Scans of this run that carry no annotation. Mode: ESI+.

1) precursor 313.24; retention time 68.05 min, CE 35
Tall (over 50%) | 295.147
Short (up to 10%) | 259.280; 277.203; 281.289

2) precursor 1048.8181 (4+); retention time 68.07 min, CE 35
Tall (over 50%) | 1107.362; 1238.001; 1316.321; 1926.331; 1934.126; 1966.832
Medium (10 to 50%) | 1069.799; 1131.087; 1132.070; 1205.968

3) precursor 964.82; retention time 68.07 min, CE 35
Tall (over 50%) | 906.928; 931.991
Medium (10 to 50%) | 349.376; 586.453; 871.196; 878.254; 883.543; 920.937
Short (up to 10%) | 899.609; 946.327

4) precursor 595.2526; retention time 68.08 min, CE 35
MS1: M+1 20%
Tall (over 50%) | 567.377
Medium (10 to 50%) | 577.339
Short (up to 10%) | 283.237; 297.298; 309.139; 311.239; 416.244; 460.285; 551.212; 578.207

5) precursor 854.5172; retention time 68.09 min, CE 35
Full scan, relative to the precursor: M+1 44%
Tall (over 50%) | 756.645
Medium (10 to 50%) | 453.510; 701.258; 713.409; 813.758; 818.490; 822.574; 827.708; 836.061; 836.755

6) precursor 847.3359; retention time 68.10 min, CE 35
Tall (over 50%) | 578.751; 602.457; 677.367; 690.503; 695.812; 696.651; 738.458; 748.457; 758.383; 832.848

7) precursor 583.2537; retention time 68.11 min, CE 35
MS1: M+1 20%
Tall (over 50%) | 297.249
Medium (10 to 50%) | 299.279; 565.308; 566.365
Short (up to 10%) | 269.056; 343.054; 510.338; 539.547; 564.616; 567.542

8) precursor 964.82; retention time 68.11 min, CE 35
Tall (over 50%) | 636.557; 752.097; 907.000; 924.414; 931.884; 946.518
Medium (10 to 50%) | 806.865; 828.474; 921.510; 936.476

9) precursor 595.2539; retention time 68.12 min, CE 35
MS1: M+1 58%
Tall (over 50%) | 567.328
Medium (10 to 50%) | 311.205; 416.239; 460.295; 577.336
Short (up to 10%) | 309.201; 403.360; 462.298; 533.408; 551.535

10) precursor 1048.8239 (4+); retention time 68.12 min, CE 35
Tall (over 50%) | 1020.824; 1930.592; 1948.733; 1973.788
Medium (10 to 50%) | 1107.328; 1132.131; 1168.849; 1211.541; 1315.696; 1372.766

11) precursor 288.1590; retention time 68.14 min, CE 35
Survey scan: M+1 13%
Tall (over 50%) | 203.104
Short (up to 10%) | 152.055

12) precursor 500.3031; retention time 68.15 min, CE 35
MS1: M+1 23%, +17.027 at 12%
Tall (over 50%) | 464.342; 482.172

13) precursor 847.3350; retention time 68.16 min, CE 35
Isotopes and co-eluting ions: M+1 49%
Tall (over 50%) | 390.308; 557.454; 743.175; 747.248; 828.556; 829.625
Medium (10 to 50%) | 621.255; 694.514; 811.094; 815.021

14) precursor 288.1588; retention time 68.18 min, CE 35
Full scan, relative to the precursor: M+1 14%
Tall (over 50%) | 203.029
Short (up to 10%) | 152.132

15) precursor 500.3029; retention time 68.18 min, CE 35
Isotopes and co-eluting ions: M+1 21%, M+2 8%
Tall (over 50%) | 464.403; 482.215
Short (up to 10%) | 491.021

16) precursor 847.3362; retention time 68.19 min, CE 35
Tall (over 50%) | 696.356; 815.654; 829.089
Medium (10 to 50%) | 656.592; 664.419; 677.056; 794.082; 827.025; 829.772; 832.923

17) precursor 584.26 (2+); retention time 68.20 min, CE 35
Tall (over 50%) | 297.198
Medium (10 to 50%) | 298.193; 565.322; 566.350
Short (up to 10%) | 236.881; 269.192; 299.159; 539.311; 540.383; 567.321

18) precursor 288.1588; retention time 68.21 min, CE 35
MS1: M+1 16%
Tall (over 50%) | 203.004
Short (up to 10%) | 152.103

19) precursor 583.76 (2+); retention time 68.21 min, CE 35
Tall (over 50%) | 297.203
Medium (10 to 50%) | 298.172; 299.173; 565.351; 566.338
Short (up to 10%) | 209.191; 269.166; 539.403; 540.391; 567.272

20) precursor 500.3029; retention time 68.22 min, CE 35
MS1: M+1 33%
Tall (over 50%) | 464.320; 482.358
Medium (10 to 50%) | 481.752

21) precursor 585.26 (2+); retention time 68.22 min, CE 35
Tall (over 50%) | 297.152; 298.213
Medium (10 to 50%) | 299.212; 300.217; 540.384; 566.408; 567.324
Short (up to 10%) | 269.217; 270.149; 524.422

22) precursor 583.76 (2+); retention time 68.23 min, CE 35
Tall (over 50%) | 297.197
Medium (10 to 50%) | 298.218; 565.366
Short (up to 10%) | 209.154; 269.148; 299.168; 300.226; 539.369; 540.458; 566.346

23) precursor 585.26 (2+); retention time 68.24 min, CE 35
Tall (over 50%) | 297.177; 298.154
Medium (10 to 50%) | 299.268; 300.206; 540.422; 566.293; 567.354
Short (up to 10%) | 269.214; 525.312; 568.377

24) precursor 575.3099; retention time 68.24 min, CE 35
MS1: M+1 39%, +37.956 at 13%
Tall (over 50%) | 288.306
Medium (10 to 50%) | 345.317; 419.226; 539.034; 557.369; 565.871
Short (up to 10%) | 393.200; 421.372; 520.897; 537.623

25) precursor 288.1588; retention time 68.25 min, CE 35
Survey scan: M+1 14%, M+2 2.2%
Tall (over 50%) | 203.080
Medium (10 to 50%) | 204.065
Short (up to 10%) | 151.964

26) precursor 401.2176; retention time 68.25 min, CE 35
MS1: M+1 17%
Tall (over 50%) | 288.151
Medium (10 to 50%) | 383.255
Short (up to 10%) | 180.863; 221.233; 247.092; 271.197; 341.365; 357.172; 365.263; 373.202

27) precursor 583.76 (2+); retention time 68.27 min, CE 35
Tall (over 50%) | 297.181
Medium (10 to 50%) | 298.226; 299.246; 565.392; 566.353
Short (up to 10%) | 209.048; 269.210; 539.398; 540.424; 555.387

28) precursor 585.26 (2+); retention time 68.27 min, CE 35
Tall (over 50%) | 297.178; 298.196
Medium (10 to 50%) | 299.169; 300.174; 566.282; 567.362
Short (up to 10%) | 269.169; 270.218; 540.350; 541.433

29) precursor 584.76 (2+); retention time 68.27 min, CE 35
Tall (over 50%) | 297.173; 298.178
Medium (10 to 50%) | 299.190; 540.396; 566.400; 567.417
Short (up to 10%) | 269.118; 300.140; 556.370; 565.330

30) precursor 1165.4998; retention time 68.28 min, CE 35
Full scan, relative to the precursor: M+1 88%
Tall (over 50%) | 583.339
Short (up to 10%) | 583.972

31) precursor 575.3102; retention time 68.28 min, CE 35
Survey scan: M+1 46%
Tall (over 50%) | 288.209
Medium (10 to 50%) | 419.133; 421.431; 490.409; 516.977; 539.574; 556.498; 557.371; 565.758; 566.742

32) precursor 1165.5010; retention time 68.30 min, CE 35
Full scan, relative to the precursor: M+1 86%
Tall (over 50%) | 583.439

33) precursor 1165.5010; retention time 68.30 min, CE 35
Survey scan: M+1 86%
Tall (over 50%) | 583.347
Short (up to 10%) | 584.414

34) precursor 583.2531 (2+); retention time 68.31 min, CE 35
Tall (over 50%) | 297.152; 298.176
Medium (10 to 50%) | 299.198; 565.426; 566.389; 567.327
Short (up to 10%) | 269.122; 300.235; 539.228; 540.388

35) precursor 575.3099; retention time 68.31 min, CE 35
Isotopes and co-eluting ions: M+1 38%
Tall (over 50%) | 288.181
Medium (10 to 50%) | 398.318; 419.405; 445.411; 446.906; 503.294; 504.846; 510.345; 548.336; 557.468

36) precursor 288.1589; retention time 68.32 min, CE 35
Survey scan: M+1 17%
Tall (over 50%) | 203.064
Medium (10 to 50%) | 204.052
Short (up to 10%) | 136.962; 152.110

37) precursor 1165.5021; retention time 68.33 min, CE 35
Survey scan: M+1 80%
Tall (over 50%) | 583.369

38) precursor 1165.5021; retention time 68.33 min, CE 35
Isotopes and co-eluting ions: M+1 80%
Tall (over 50%) | 583.341

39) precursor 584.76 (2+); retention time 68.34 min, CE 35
Tall (over 50%) | 297.177; 298.171
Medium (10 to 50%) | 299.160; 565.345; 566.323
Short (up to 10%) | 300.243; 524.387; 539.506; 540.475; 567.300

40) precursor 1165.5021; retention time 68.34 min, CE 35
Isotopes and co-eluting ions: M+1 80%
Tall (over 50%) | 583.384; 584.361
Short (up to 10%) | 585.403

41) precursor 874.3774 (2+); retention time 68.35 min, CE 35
Tall (over 50%) | 859.511
Medium (10 to 50%) | 657.123; 756.284; 758.633; 774.694; 857.344; 876.133; 877.093; 1071.502; 1165.472

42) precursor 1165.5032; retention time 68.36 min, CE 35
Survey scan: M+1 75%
Tall (over 50%) | 583.362
Medium (10 to 50%) | 584.329

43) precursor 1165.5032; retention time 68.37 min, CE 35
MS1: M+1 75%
Tall (over 50%) | 583.397; 584.344

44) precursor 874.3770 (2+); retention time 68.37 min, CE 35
Tall (over 50%) | 606.628; 629.251; 664.311; 859.249; 895.870; 946.856
Medium (10 to 50%) | 632.337; 641.239; 761.409; 1223.186

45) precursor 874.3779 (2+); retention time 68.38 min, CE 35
Tall (over 50%) | 503.144; 638.330; 788.391; 790.084; 856.359; 876.360; 1026.843; 1122.714
Medium (10 to 50%) | 451.326; 684.632

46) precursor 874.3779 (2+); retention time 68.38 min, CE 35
Tall (over 50%) | 583.512; 830.076; 857.725; 876.326; 1035.417; 1041.266
Medium (10 to 50%) | 675.429; 758.291; 877.327; 1069.943

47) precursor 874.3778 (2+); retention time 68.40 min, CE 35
Tall (over 50%) | 457.270; 856.029; 917.070; 1006.033; 1017.780; 1585.475; 1745.346
Medium (10 to 50%) | 649.188; 758.711; 1720.280

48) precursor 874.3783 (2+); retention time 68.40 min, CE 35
Tall (over 50%) | 556.163; 837.494; 876.238; 1165.051; 1723.908
Medium (10 to 50%) | 675.416; 692.364; 698.372; 757.346; 758.526

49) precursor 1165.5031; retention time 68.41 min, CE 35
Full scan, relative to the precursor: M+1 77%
Tall (over 50%) | 583.363; 584.370

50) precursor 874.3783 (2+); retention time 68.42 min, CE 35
Tall (over 50%) | 584.726; 588.431; 758.631; 856.683; 983.083
Medium (10 to 50%) | 621.455; 689.039; 803.023; 830.462; 1167.208

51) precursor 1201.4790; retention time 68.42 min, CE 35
Tall (over 50%) | 418.041; 882.340
Medium (10 to 50%) | 543.838; 584.548; 616.993

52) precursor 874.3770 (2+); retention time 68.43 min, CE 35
Tall (over 50%) | 515.214; 538.275; 540.486; 553.416; 798.689; 856.622
Medium (10 to 50%) | 569.378; 722.414; 757.808; 1046.863

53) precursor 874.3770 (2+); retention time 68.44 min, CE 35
Tall (over 50%) | 605.771; 856.938; 877.283
Medium (10 to 50%) | 583.360; 597.298; 659.713; 689.292; 756.766; 829.269; 832.020

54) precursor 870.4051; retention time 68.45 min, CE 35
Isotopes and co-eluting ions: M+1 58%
Tall (over 50%) | 340.815; 370.130; 539.438; 834.518; 852.010; 856.786
Medium (10 to 50%) | 722.456; 771.962; 835.571; 863.433

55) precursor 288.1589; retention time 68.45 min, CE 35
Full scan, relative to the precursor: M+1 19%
Tall (over 50%) | 203.052
Medium (10 to 50%) | 204.115
Short (up to 10%) | 137.054; 151.999

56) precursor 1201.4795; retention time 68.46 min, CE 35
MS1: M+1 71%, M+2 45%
Tall (over 50%) | 580.314; 753.541; 790.341; 908.080; 1079.701; 1090.965; 1184.004

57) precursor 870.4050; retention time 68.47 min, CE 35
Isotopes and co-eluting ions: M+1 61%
Tall (over 50%) | 509.311; 539.347; 548.022; 599.543; 696.238; 784.235; 790.215
Medium (10 to 50%) | 811.294; 812.090; 851.496

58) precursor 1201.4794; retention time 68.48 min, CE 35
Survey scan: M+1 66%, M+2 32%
Tall (over 50%) | 933.426
Medium (10 to 50%) | 374.151; 538.250; 1123.298

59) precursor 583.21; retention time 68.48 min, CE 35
Tall (over 50%) | 297.181
Medium (10 to 50%) | 299.281; 565.373
Short (up to 10%) | 269.142; 298.131; 461.328; 510.413; 539.359; 555.353; 566.348

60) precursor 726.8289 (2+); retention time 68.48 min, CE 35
Tall (over 50%) | 478.161; 566.383; 585.522; 592.360; 603.559; 613.237; 691.468; 708.634; 869.607
Medium (10 to 50%) | 851.295

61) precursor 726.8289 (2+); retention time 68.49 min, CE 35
Tall (over 50%) | 592.077; 688.466; 1001.669
Medium (10 to 50%) | 380.171; 400.082; 586.493; 635.845; 662.303; 665.173; 823.246

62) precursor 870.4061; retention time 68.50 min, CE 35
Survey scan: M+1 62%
Tall (over 50%) | 331.156; 538.305; 539.355; 556.024; 609.683; 715.476; 769.788; 781.717; 816.521; 852.907

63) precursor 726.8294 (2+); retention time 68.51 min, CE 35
Tall (over 50%) | 639.476; 677.350; 679.999; 712.319; 952.694; 979.622; 1260.152
Medium (10 to 50%) | 680.888; 695.248; 708.188

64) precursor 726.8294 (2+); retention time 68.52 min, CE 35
Tall (over 50%) | 583.351; 629.366; 691.151; 708.913; 1002.100
Medium (10 to 50%) | 274.142; 506.374; 680.520; 709.901; 1017.172

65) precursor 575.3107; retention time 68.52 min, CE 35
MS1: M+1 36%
Tall (over 50%) | 288.151; 289.252; 486.350; 499.357; 508.578
Medium (10 to 50%) | 242.025; 305.087; 329.310; 505.179; 532.552

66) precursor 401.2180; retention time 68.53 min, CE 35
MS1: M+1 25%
Tall (over 50%) | 288.269
Short (up to 10%) | 171.181; 219.036; 247.233; 311.726; 370.273; 373.205; 374.090; 383.361; 387.109

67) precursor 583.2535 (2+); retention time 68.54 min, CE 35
Tall (over 50%) | 297.169
Medium (10 to 50%) | 299.242; 565.326; 566.346
Short (up to 10%) | 209.033; 269.147; 298.204; 524.426; 539.345; 555.375

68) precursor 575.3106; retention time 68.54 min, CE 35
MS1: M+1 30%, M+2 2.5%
Tall (over 50%) | 288.174; 289.227
Medium (10 to 50%) | 171.162; 247.088; 427.396; 465.483; 498.654; 535.811; 541.434; 558.925

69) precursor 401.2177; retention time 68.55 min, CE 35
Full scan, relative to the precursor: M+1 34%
Tall (over 50%) | 288.157
Medium (10 to 50%) | 383.306
Short (up to 10%) | 313.169; 371.277; 373.134

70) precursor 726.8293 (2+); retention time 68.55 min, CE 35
Tall (over 50%) | 583.583; 709.406; 869.397
Medium (10 to 50%) | 538.387; 680.527; 687.231; 691.349; 703.593; 868.537; 1001.768

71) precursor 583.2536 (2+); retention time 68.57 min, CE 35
Tall (over 50%) | 297.193
Medium (10 to 50%) | 299.186; 565.356; 566.385
Short (up to 10%) | 269.178; 298.205; 510.338; 539.254; 540.264; 555.482

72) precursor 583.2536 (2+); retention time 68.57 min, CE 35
Tall (over 50%) | 297.128
Medium (10 to 50%) | 298.173; 299.176; 565.387; 566.397
Short (up to 10%) | 209.135; 269.115; 510.281; 539.262; 540.456

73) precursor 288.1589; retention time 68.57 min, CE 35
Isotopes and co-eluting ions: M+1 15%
Tall (over 50%) | 203.030
Short (up to 10%) | 152.041

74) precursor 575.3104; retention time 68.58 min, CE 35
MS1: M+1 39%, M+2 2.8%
Tall (over 50%) | 288.257; 558.165
Medium (10 to 50%) | 203.092; 331.409; 501.395; 502.484; 503.302; 514.309; 563.168; 566.730

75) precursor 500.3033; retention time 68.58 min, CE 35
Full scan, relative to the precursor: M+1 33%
Tall (over 50%) | 464.303; 482.196
Short (up to 10%) | 429.971

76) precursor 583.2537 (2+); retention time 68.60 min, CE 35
Tall (over 50%) | 297.166
Medium (10 to 50%) | 299.196; 565.391
Short (up to 10%) | 237.052; 269.107; 298.232; 539.329; 540.481; 555.512; 566.452

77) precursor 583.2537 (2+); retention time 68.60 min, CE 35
Tall (over 50%) | 297.183
Medium (10 to 50%) | 298.166; 299.162; 565.340; 566.380
Short (up to 10%) | 269.209; 300.170; 539.518; 540.432; 567.441

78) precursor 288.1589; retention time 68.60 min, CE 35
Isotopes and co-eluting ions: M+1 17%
Tall (over 50%) | 203.007
Short (up to 10%) | 152.124

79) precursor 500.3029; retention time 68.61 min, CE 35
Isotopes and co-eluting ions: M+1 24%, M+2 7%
Tall (over 50%) | 464.335; 482.316

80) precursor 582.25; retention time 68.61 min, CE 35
Tall (over 50%) | 297.184; 565.355
Medium (10 to 50%) | 299.202
Short (up to 10%) | 269.202; 271.299; 510.443; 523.274; 538.341; 539.427; 566.413

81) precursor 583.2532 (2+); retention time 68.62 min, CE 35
Tall (over 50%) | 297.179
Medium (10 to 50%) | 298.182; 299.174; 565.357; 566.348
Short (up to 10%) | 253.172; 269.144; 300.207; 539.408; 540.505

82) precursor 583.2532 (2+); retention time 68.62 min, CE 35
Tall (over 50%) | 297.156
Medium (10 to 50%) | 298.146; 299.255; 565.335; 566.334
Short (up to 10%) | 269.235; 524.383; 539.333; 540.370; 567.349

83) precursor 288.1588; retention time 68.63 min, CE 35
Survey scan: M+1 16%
Tall (over 50%) | 203.088

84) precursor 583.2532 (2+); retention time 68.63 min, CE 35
Tall (over 50%) | 297.150; 298.194
Medium (10 to 50%) | 299.146; 566.409; 567.450
Short (up to 10%) | 269.084; 300.251; 540.454; 541.504; 565.468

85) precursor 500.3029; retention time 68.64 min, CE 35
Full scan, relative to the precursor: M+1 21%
Tall (over 50%) | 464.360; 482.197
Short (up to 10%) | 460.760; 491.182

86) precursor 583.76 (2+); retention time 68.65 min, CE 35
Tall (over 50%) | 297.189
Medium (10 to 50%) | 298.176; 565.348; 566.361
Short (up to 10%) | 269.182; 299.294; 300.155; 510.334; 539.355; 567.386

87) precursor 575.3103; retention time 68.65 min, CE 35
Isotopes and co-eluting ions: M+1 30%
Tall (over 50%) | 288.263
Short (up to 10%) | 203.021; 308.333; 317.312; 447.159; 483.376; 515.290; 556.999; 557.820; 566.850

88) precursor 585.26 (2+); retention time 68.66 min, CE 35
Tall (over 50%) | 297.175; 298.206
Medium (10 to 50%) | 299.251; 566.422; 567.362
Short (up to 10%) | 269.192; 300.147; 511.160; 540.423; 568.355

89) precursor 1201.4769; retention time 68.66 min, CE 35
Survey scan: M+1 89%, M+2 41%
Tall (over 50%) | 1135.155; 1156.516
Medium (10 to 50%) | 704.684; 720.543; 871.100; 987.933; 1184.252
Short (up to 10%) | 701.348; 794.249; 910.214

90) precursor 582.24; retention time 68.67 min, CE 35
Tall (over 50%) | 297.224
Medium (10 to 50%) | 299.182; 565.360
Short (up to 10%) | 209.104; 269.134; 509.300; 510.444; 523.302; 539.383; 566.319

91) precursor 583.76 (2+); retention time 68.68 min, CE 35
Tall (over 50%) | 297.166
Medium (10 to 50%) | 298.163; 299.143; 565.367; 566.366
Short (up to 10%) | 209.067; 269.261; 461.429; 510.237; 539.314

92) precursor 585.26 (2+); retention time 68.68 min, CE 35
Tall (over 50%) | 297.231; 298.215
Medium (10 to 50%) | 299.158; 300.207; 566.349; 567.399
Short (up to 10%) | 269.122; 511.408; 540.457; 541.440

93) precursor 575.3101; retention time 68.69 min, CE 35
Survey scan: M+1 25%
Tall (over 50%) | 288.278
Medium (10 to 50%) | 557.320
Short (up to 10%) | 339.066; 380.866; 383.756; 454.510; 529.336; 556.399; 558.376; 560.540

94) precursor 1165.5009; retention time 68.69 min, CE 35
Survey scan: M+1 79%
Tall (over 50%) | 583.369

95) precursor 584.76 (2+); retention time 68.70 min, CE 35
Tall (over 50%) | 297.176; 298.181
Medium (10 to 50%) | 299.234; 566.396; 567.406
Short (up to 10%) | 269.247; 270.215; 300.190; 540.371; 565.356

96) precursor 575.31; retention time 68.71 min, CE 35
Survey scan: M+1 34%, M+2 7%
Tall (over 50%) | 288.215
Medium (10 to 50%) | 539.803; 556.666; 557.453; 566.857
Short (up to 10%) | 203.138; 319.268; 346.213; 411.475; 560.329

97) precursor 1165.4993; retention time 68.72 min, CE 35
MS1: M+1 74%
Tall (over 50%) | 583.479
Short (up to 10%) | 418.308

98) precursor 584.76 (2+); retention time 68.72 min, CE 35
Tall (over 50%) | 297.219; 298.208
Medium (10 to 50%) | 299.182; 566.337; 567.371
Short (up to 10%) | 269.171; 300.251; 511.433; 540.407; 565.339

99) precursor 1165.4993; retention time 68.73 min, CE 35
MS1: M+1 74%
Tall (over 50%) | 583.345
Medium (10 to 50%) | 584.433
Short (up to 10%) | 865.088; 880.733; 900.510; 1154.451

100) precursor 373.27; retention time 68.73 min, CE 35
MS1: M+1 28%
Tall (over 50%) | 355.296
Short (up to 10%) | 319.288; 337.291

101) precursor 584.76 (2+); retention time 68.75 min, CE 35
Tall (over 50%) | 297.194; 298.205
Medium (10 to 50%) | 299.236; 565.380; 566.370; 567.399
Short (up to 10%) | 269.292; 300.227; 525.381; 540.456

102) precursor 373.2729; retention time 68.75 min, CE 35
Tall (over 50%) | 355.332
Short (up to 10%) | 319.301; 337.282

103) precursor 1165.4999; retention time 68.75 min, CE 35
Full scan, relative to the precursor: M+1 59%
Tall (over 50%) | 583.334
Short (up to 10%) | 983.245; 1096.631; 1148.208

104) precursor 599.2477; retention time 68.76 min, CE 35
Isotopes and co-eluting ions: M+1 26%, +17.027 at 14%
Tall (over 50%) | 581.329
Medium (10 to 50%) | 555.408
Short (up to 10%) | 251.210; 341.312; 359.321; 462.143; 537.364; 571.421; 582.248; 583.591

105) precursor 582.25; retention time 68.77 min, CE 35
Tall (over 50%) | 297.249; 565.334
Medium (10 to 50%) | 299.287; 539.486
Short (up to 10%) | 253.246; 269.173; 510.384; 523.490; 538.406; 566.364

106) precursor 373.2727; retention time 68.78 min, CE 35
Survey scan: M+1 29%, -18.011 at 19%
Tall (over 50%) | 355.293
Medium (10 to 50%) | 337.351

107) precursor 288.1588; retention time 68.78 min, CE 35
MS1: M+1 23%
Tall (over 50%) | 203.037; 204.030
Short (up to 10%) | 137.050; 152.005; 271.223

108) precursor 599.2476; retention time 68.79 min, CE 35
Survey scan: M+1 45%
Tall (over 50%) | 581.290
Medium (10 to 50%) | 555.544; 582.418
Short (up to 10%) | 326.334; 430.212; 462.334; 464.257; 537.450; 539.303; 571.469

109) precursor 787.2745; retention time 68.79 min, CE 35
Tall (over 50%) | 299.106; 501.453
Medium (10 to 50%) | 327.294; 580.004; 590.107; 613.499; 750.570; 769.337
Short (up to 10%) | 483.259; 761.474

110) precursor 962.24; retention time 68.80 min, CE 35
Tall (over 50%) | 774.203; 825.817; 947.845
Medium (10 to 50%) | 755.254; 766.237; 799.484; 821.504; 885.898; 934.667; 944.087

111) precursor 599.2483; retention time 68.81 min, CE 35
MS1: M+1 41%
Tall (over 50%) | 581.355
Medium (10 to 50%) | 555.541
Short (up to 10%) | 251.247; 430.241; 464.392; 537.467; 556.485; 557.389; 571.426; 582.389

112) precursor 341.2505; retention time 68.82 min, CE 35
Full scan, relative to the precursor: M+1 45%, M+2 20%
Tall (over 50%) | 325.268
Short (up to 10%) | 307.242; 311.251; 315.260; 328.121

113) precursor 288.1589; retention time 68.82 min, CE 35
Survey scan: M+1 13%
Tall (over 50%) | 203.068; 204.114
Medium (10 to 50%) | 271.019
Short (up to 10%) | 174.936; 247.226; 259.171

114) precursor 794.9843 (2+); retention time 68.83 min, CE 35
Tall (over 50%) | 737.519; 1273.581
Medium (10 to 50%) | 693.885; 738.343; 776.548; 777.291; 863.406; 943.764; 1209.319; 1386.777

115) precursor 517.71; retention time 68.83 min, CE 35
Tall (over 50%) | 269.128; 432.275; 499.561; 500.257
Medium (10 to 50%) | 215.210; 385.017; 404.156; 446.142; 485.127; 493.089

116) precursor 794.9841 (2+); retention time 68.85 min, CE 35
Tall (over 50%) | 694.045; 737.293; 1273.631; 1386.904
Medium (10 to 50%) | 637.419; 747.321; 812.421; 834.077; 973.617; 1142.530

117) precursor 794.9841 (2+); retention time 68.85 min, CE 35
Tall (over 50%) | 737.405
Medium (10 to 50%) | 693.877; 1273.778; 1386.846
Short (up to 10%) | 637.326; 729.016; 777.330; 1274.670; 1387.858; 1473.986

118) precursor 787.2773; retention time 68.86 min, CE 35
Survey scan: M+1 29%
Tall (over 50%) | 299.198; 769.302
Medium (10 to 50%) | 483.228; 501.276; 611.341; 706.625; 725.446; 751.242; 754.792
Short (up to 10%) | 325.387

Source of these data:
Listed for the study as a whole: food metagenome, blank sample
Mass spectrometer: LTQ-FT (Thermo Fisher Scientific)
This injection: food: Pork sausage Vienna; organism: food metagenome
Title: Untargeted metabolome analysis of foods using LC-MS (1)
